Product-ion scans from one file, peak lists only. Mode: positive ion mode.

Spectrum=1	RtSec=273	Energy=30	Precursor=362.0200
# m/z (Th)|relative abundance
160.0969|43
202.1183|28
203.1220|25
226.0450|999
226.8383|21
226.8421|44
226.8452|43
226.8508|31
226.8553|55
226.8594|28
248.0270|30
294.0332|26
362.0201|78
$$$$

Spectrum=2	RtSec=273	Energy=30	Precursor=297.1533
# m/z (Th)|relative abundance
166.0838|999
226.8554|44
$$$$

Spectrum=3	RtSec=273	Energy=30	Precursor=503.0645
# m/z (Th)|relative abundance
104.9923|70
116.9923|48
221.0032|106
226.8533|207
259.0453|237
435.0773|999
503.0641|51
$$$$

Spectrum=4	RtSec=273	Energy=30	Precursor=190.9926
# m/z (Th)|relative abundance
62.9818|108
127.0864|53
163.0862|126
190.9925|999
$$$$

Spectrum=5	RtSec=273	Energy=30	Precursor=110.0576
# m/z (Th)|relative abundance
82.0654|47
83.0604|63
93.0449|51
110.0601|999
$$$$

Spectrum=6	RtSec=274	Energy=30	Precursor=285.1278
# m/z (Th)|relative abundance
60.0809|40
136.0481|675
150.0775|45
151.0809|76
154.0587|999
226.8526|26
240.2321|226
285.1281|39
$$$$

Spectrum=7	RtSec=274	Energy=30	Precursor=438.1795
# m/z (Th)|relative abundance
86.9929|26
134.0188|228
136.0480|21
154.0585|27
158.0301|29
176.0406|999
226.8487|101
289.1000|21
307.1103|523
$$$$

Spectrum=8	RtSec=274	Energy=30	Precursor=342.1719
# m/z (Th)|relative abundance
110.0576|55
182.0787|999
183.0822|996
226.8491|179
342.1719|729
$$$$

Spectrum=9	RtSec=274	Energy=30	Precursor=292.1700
# m/z (Th)|relative abundance
160.0968|779
161.1002|999
226.8495|155
$$$$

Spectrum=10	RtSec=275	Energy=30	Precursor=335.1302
# m/z (Th)|relative abundance
110.0576|42
176.0406|56
182.0787|999
335.1302|280
$$$$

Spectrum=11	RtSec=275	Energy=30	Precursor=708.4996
# m/z (Th)|relative abundance
226.8439|98
226.8478|106
226.8511|146
226.8556|52
226.8621|54
327.0780|140
383.1409|174
439.2032|164
495.2658|325
496.2702|19
551.3287|260
607.3918|90
663.4535|293
708.5013|999
$$$$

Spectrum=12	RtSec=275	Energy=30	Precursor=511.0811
# m/z (Th)|relative abundance
104.9922|72
116.9922|66
183.0029|190
197.0184|83
221.0031|124
226.8450|235
226.8616|46
335.0506|50
373.0503|84
443.0891|253
511.0813|999
$$$$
